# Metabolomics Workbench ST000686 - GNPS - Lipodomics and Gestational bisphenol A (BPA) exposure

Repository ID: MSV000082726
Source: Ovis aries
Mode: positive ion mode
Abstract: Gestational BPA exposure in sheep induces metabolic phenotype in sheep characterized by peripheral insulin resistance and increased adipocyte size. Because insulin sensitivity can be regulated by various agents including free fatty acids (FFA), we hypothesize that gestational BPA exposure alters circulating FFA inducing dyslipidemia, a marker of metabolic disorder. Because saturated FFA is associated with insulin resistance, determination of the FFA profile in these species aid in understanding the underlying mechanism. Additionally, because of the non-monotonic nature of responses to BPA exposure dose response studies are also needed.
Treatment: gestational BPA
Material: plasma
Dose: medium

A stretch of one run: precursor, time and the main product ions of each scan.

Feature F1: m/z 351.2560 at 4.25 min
<pre>
351.2560   100
316.9175   4
123.1176   3
250.9195   2
137.1316   1
109.1027   1
333.2119   1
333.3536   1
55.0567   1
149.1331   1
</pre>

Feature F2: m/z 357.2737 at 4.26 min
<pre>
357.2720   100
341.0909   11
143.0685   7
296.9584   6
256.9632   6
297.2401   5
129.0522   3
111.0446   2
340.2553   2
274.9771   2
314.8938   2
165.0723   2
254.1435   2
95.0876   1
</pre>

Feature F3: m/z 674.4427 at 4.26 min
<pre>
674.4364   100
184.0727   22
561.0451   2
549.0138   1
125.0037   1
178.0943   1
284.1693   1
</pre>

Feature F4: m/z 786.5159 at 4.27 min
<pre>
786.5142   100
768.5503   22
184.0727   13
59.0624   8
219.1751   2
783.9603   1
88.1143   1
396.2947   1
119.0828   1
667.1447   1
</pre>

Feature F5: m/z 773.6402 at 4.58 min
<pre>
436.3089   100
773.6412   62
756.5549   19
376.2843   11
184.0724   9
755.5375   5
</pre>

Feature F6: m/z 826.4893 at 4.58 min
<pre>
826.4940   100
808.5726   46
184.0723   12
185.0763   3
608.3298   3
790.5710   2
390.1645   2
186.0764   1
806.5724   1
489.2485   1
</pre>

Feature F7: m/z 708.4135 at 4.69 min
<pre>
88.1133   100
621.3081   39
88.0766   25
509.1829   7
706.1199   6
565.2446   4
453.1210   3
</pre>

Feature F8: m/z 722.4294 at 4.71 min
<pre>
722.4234   100
621.3080   92
102.1285   27
509.1827   9
565.2451   6
100.1125   2
453.1205   2
335.1760   2
</pre>

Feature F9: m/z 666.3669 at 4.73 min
<pre>
621.3079   100
666.3658   96
509.1829   13
565.2458   11
433.1535   3
453.1217   3
335.1758   2
</pre>

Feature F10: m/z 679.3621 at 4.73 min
<pre>
679.3613   100
621.3082   20
59.0631   13
509.1837   6
565.2478   5
453.1208   2
335.1766   1
279.1143   1
637.3013   1
271.2038   1
223.0495   1
677.1982   1
677.1696   1
</pre>

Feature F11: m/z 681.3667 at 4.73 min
<pre>
621.3071   100
565.2452   68
509.1831   63
335.1764   23
453.1216   20
279.1140   14
271.2050   13
223.0515   9
681.3684   6
215.1422   5
619.3105   5
622.3366   4
397.0595   3
241.1942   3
</pre>

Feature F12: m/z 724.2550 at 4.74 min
<pre>
683.2294   100
623.3149   46
724.2552   29
622.3127   15
102.1285   8
621.3089   4
511.1907   3
103.1312   3
567.2510   3
566.2507   3
667.1910   3
510.1869   3
</pre>

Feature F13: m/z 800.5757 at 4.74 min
<pre>
782.5657   100
800.5752   52
184.0733   29
185.0770   2
</pre>

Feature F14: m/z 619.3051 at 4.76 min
<pre>
509.1903   100
431.1406   73
279.1162   39
223.0512   39
453.1226   29
565.2426   28
507.1631   18
271.2036   18
241.0705   17
321.1618   10
601.3696   7
545.4584   6
335.1779   5
193.0393   4
</pre>

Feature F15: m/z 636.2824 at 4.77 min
<pre>
621.2990   100
619.3036   33
636.2855   12
565.2415   7
509.1825   3
219.1734   2
</pre>

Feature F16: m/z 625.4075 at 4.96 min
<pre>
625.4075   100
565.2452   30
105.0697   18
509.1818   9
519.3298   4
503.3347   2
77.0454   1
119.0454   1
335.1755   1
569.2554   1
535.2381   1
</pre>

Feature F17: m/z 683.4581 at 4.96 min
<pre>
683.4606   100
623.3152   55
567.2528   12
643.2933   11
622.3073   9
511.1913   7
59.0625   6
566.2499   6
510.1888   5
621.3066   4
624.4344   3
454.1153   3
455.1211   2
509.1892   2
</pre>

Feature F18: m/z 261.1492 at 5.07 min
<pre>
98.9753   100
159.9993   54
160.0395   42
158.9978   40
140.0016   37
159.0322   31
201.0565   27
99.9807   24
177.0426   21
141.0368   17
116.9915   14
201.0225   14
140.9651   11
141.0033   9
</pre>

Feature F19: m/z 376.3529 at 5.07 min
<pre>
376.3541   100
256.9649   47
274.9722   11
316.9118   6
273.9742   3
261.0452   3
358.3491   1
</pre>

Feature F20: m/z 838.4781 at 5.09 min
<pre>
838.4776   100
820.5820   70
184.0726   19
</pre>

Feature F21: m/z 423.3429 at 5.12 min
<pre>
423.3401   100
405.3748   7
405.3261   6
367.1882   6
391.3539   6
157.1017   4
232.9973   3
405.3574   3
363.2155   3
74.0990   2
135.1176   2
363.0716   1
363.1469   1
107.0828   1
</pre>

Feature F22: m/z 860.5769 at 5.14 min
<pre>
860.5738   100
801.5010   18
677.5084   13
822.5093   1
784.5824   1
802.5939   1
</pre>

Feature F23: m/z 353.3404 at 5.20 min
<pre>
69.0713   100
335.3334   18
285.2745   15
109.1019   8
57.0717   8
74.0976   8
83.0859   6
71.0864   6
141.1241   5
95.0884   4
75.1084   3
123.1174   3
81.0692   2
</pre>

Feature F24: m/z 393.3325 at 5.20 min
<pre>
393.3328   100
149.0229   32
150.0259   25
184.0728   25
151.0264   16
169.0372   6
168.0351   5
185.0751   3
167.0381   2
166.0627   2
375.3999   2
358.2636   2
318.2536   2
281.1653   2
</pre>

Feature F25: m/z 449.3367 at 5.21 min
<pre>
59.0628   100
333.1785   17
83.0888   9
</pre>

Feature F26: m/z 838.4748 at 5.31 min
<pre>
838.4760   100
820.5839   12
184.0720   4
822.5021   3
835.8269   1
779.4681   1
586.3272   1
779.5237   1
</pre>

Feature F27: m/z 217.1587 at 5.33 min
<pre>
217.1565   100
161.0927   15
98.9755   8
187.1089   5
57.0702   4
146.0728   3
83.0488   2
145.0636   2
201.1224   2
159.0826   2
141.0712   2
128.0578   1
55.0542   1
172.0904   1
</pre>

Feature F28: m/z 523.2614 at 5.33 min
<pre>
523.2565   100
159.0784   48
159.0183   11
215.0815   10
253.1197   8
107.0490   7
131.0838   7
144.0550   4
131.0477   3
117.0705   3
133.0619   3
145.0642   2
129.0680   2
141.0676   2
</pre>

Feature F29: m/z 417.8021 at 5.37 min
<pre>
417.8030   100
184.0733   95
125.0007   7
341.2987   6
367.2627   5
166.0684   5
293.2295   5
86.0962   4
117.0740   4
91.0542   3
311.2367   3
157.1012   3
148.1206   3
357.7526   3
</pre>

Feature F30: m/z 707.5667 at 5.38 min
<pre>
707.5643   100
648.4910   28
524.4993   16
184.0719   2
705.2770   2
494.4882   2
518.4924   1
500.4792   1
621.3464   1
501.4778   1
185.0765   1
</pre>
